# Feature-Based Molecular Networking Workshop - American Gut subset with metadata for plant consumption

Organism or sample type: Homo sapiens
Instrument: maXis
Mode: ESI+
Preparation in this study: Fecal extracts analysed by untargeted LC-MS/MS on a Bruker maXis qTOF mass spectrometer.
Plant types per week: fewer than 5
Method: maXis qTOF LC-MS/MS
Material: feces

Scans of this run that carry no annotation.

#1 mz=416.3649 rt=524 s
# MZ,norm. int.
416.365,100.0
151.075,59.4
191.107,11.4
150.068,8.9
152.080,7.2
123.081,5.0
177.091,4.4
205.122,3.9
122.073,2.7

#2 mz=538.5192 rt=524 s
# MZ,norm. int.
264.270,100.0
520.508,36.7
282.281,29.4
521.514,18.2
265.271,16.0
252.269,10.1
502.501,7.3
299.305,5.8
283.280,4.9
538.523,4.6

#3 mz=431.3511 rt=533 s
# MZ,norm. int.
98.984,100.0
165.090,42.7
429.372,29.7
431.351,29.3
167.070,28.5
137.061,10.3
151.075,8.7
179.071,7.7
177.092,5.6
116.997,5.6
413.340,4.9
135.079,4.8
193.087,4.5

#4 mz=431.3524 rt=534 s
# MZ,norm. int.
98.984,100.0
431.351,47.7
165.090,42.0
167.069,38.4
429.372,25.2
116.994,21.7
137.060,14.0
203.107,11.5
151.075,10.9
207.104,9.3
165.051,9.2
164.084,7.8
85.102,6.7
163.113,6.4
191.071,6.0
179.070,5.9
191.109,5.9
403.356,5.5
233.158,5.1
139.074,5.0
414.340,4.9
165.168,4.7

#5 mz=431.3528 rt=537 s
# MZ,norm. int.
98.984,100.0
165.092,45.2
431.352,37.1
167.069,34.9
429.372,22.5
203.107,11.7
151.072,9.3
137.095,8.2
149.095,7.9
204.114,7.6
116.995,7.6
191.103,6.4
207.096,6.1
205.123,5.8
303.222,5.5
113.133,5.2
166.098,5.2
189.088,5.2
81.070,4.8
173.097,4.7
413.343,4.7
164.090,4.3

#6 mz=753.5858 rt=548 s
# MZ,norm. int.
753.587,100.0
284.266,1.0
165.088,0.9
312.301,0.8
525.376,0.8
255.232,0.6
256.229,0.6
97.099,0.6
749.634,0.6

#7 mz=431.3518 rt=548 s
# MZ,norm. int.
98.984,100.0
431.353,64.1
167.071,54.8
165.093,29.5
429.373,25.4
116.995,17.6
181.084,13.8
163.114,10.4
137.059,9.6
151.075,9.2
205.121,8.3
165.050,7.4
207.102,6.4
413.348,6.4
193.093,6.2
164.079,6.1
403.357,5.9
414.347,4.7
429.420,4.7
161.097,4.6
149.099,4.5
267.171,4.5

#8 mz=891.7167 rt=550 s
# MZ,norm. int.
283.263,100.0
284.267,18.2
311.295,14.8
255.231,12.8

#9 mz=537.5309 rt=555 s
# MZ,norm. int.
282.278,100.0
299.303,27.2
281.297,22.2
187.124,20.0
283.284,12.7
355.309,12.5
354.305,8.1
369.328,6.5
188.126,5.9
370.329,5.3
171.114,5.0
200.132,4.8
123.119,4.4
271.276,4.3

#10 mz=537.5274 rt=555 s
# MZ,norm. int.
282.281,100.0
537.522,68.1
299.306,34.0
187.122,25.2
213.140,13.8
174.116,13.2
177.167,11.7
199.125,11.7
281.292,10.1
283.282,10.1
355.307,9.1
200.129,7.8
284.291,7.7
186.114,7.3
354.305,6.8
95.086,6.0
197.126,5.6
83.088,5.0
369.324,4.8
145.106,4.7
197.109,4.7
311.193,4.7

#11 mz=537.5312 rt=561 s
# MZ,norm. int.
282.280,100.0
537.531,58.2
299.307,32.7
281.295,18.0
187.124,17.7
283.285,13.9
300.308,8.4
199.123,4.6
310.311,4.3

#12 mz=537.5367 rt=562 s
# MZ,norm. int.
282.280,100.0
299.306,35.0
281.297,16.3
283.284,15.9
300.309,4.4

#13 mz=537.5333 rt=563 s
# MZ,norm. int.
282.280,100.0
299.307,40.7
281.296,29.9
283.282,14.0
300.307,8.4
200.130,6.9
199.123,6.7
186.114,5.8
355.313,4.9
213.134,4.6
369.328,4.3

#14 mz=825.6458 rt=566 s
# MZ,norm. int.
825.644,100.0
284.266,2.7
283.261,2.2
821.700,2.0
822.702,1.0
311.297,0.8
255.234,0.8
137.104,0.7
569.408,0.6
97.101,0.5

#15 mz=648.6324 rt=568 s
# MZ,norm. int.
264.268,100.0
630.616,56.5
631.621,28.5
265.273,25.3
612.617,9.8
252.269,9.7
282.286,6.8
283.292,5.8
613.610,5.2
632.623,5.2

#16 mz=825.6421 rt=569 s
# MZ,norm. int.
825.646,100.0
821.695,2.4
283.265,2.1
284.266,1.2
822.695,0.9
311.302,0.7

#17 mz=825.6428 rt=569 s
# MZ,norm. int.
825.642,100.0
283.260,3.0
284.269,1.9
256.234,1.4
821.669,1.2
311.296,1.2
309.283,1.1
822.692,0.7
507.716,0.6
255.239,0.6
130.067,0.5
597.937,0.5
515.361,0.5

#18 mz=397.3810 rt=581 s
# MZ,norm. int.
397.386,100.0
161.134,41.4
147.116,36.6
175.146,21.8
81.068,21.5
83.086,17.0
135.115,16.3
189.165,14.0
243.204,11.6
151.146,9.9
162.136,9.7
257.221,9.7
217.194,9.2
91.056,9.0
133.103,8.5
215.176,8.3
341.337,8.0
289.282,7.8
317.251,7.1
105.071,6.9
109.100,6.9
176.148,6.9

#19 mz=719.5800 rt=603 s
# MZ,norm. int.
719.581,100.0
184.074,23.6
309.277,13.5
717.582,3.7
310.283,2.4
716.627,2.0
125.001,2.0
108.085,1.9
130.077,1.4
86.093,1.4
283.262,1.3
180.993,1.1
311.294,1.1
282.289,1.0
162.069,1.0
298.245,1.0
410.393,1.0
717.654,1.0
167.067,1.0
177.113,1.0
524.840,1.0
554.286,1.0

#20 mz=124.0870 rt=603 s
# MZ,norm. int.
123.092,100.0
124.088,86.4

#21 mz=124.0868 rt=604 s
# MZ,norm. int.
124.086,100.0
123.094,19.6
123.968,5.5

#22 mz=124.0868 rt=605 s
# MZ,norm. int.
124.087,100.0
83.058,4.1

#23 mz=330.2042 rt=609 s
# MZ,norm. int.
207.122,100.0
165.112,43.8
124.088,29.3
208.125,26.1
134.028,14.8
299.885,13.4
247.238,13.1
97.089,11.9
306.883,11.6
150.088,10.8
204.887,10.8
110.083,10.2
148.093,9.7
196.074,9.7
275.339,9.7
289.178,9.7
251.247,9.1
164.874,8.8
157.100,8.2
207.096,7.1
187.112,6.8
230.119,6.8

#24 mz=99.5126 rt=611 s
# MZ,norm. int.
97.009,100.0
89.003,31.3
88.069,30.2
88.010,26.8
87.934,9.5

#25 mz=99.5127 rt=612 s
# MZ,norm. int.
97.009,100.0
88.005,63.1
96.008,38.7
98.010,28.1
87.005,13.9
91.003,13.9
89.001,11.7
87.908,8.4
80.930,6.6

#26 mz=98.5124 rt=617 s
# MZ,norm. int.
96.010,100.0
87.005,75.6
97.007,22.8
88.025,13.2
86.005,7.9

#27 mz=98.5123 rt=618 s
# MZ,norm. int.
96.010,100.0
87.004,60.9
97.010,14.6
95.013,8.0

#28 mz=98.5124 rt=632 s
# MZ,norm. int.
96.009,100.0
87.004,17.2
90.946,14.7
88.957,10.3
86.006,4.1

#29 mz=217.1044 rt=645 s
# MZ,norm. int.
217.105,100.0
192.974,14.7
195.001,13.5
203.936,12.4
198.189,12.1
169.993,11.8
176.931,10.9
131.968,10.6
151.967,10.6
174.957,9.7
175.969,9.4
193.981,9.1
117.939,8.5
194.931,8.5
148.974,7.6
126.971,7.4
153.956,7.4
92.898,6.8
169.946,6.8
91.907,5.6

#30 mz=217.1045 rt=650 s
# MZ,norm. int.
217.105,100.0
146.105,24.2
90.948,18.9
159.952,17.6
195.979,15.4
187.862,13.7
116.862,13.2
175.978,5.3

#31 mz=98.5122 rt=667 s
# MZ,norm. int.
96.010,100.0
87.005,39.7
95.013,27.9
86.015,15.0
97.009,14.3
77.997,7.3

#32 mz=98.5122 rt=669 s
# MZ,norm. int.
87.005,100.0
96.011,49.0
86.004,12.7
90.943,6.9

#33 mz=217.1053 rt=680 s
# MZ,norm. int.
217.103,100.0
166.948,14.3
169.955,12.1
159.022,9.5
200.976,9.5
202.971,8.3
176.926,7.9
197.026,7.9
175.980,7.6
192.966,7.4
126.968,7.1
142.845,6.7
113.964,6.4
155.976,6.4
194.935,6.2
151.935,2.6

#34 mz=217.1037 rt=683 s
# MZ,norm. int.
217.104,100.0
174.957,7.0
203.918,6.4
152.937,5.4
174.903,5.2
151.931,5.0
133.928,4.4
215.092,2.5

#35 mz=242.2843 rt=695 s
# MZ,norm. int.
242.282,100.0
85.100,16.7
220.875,12.0
123.121,8.9

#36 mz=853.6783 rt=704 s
# MZ,norm. int.
853.676,100.0
283.264,5.0
284.266,4.7
808.000,4.6
311.294,4.1
312.300,3.1
849.728,2.1
569.406,1.4
850.728,1.4
245.937,1.0
313.305,0.9
675.985,0.6
850.050,0.6
597.435,0.6

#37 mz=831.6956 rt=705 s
# MZ,norm. int.
283.263,100.0
311.294,99.2
284.265,19.6
312.297,14.9
184.075,5.2

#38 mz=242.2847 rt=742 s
# MZ,norm. int.
242.282,100.0
129.077,10.1
236.878,7.0
162.905,5.8
208.881,5.1
226.894,4.1
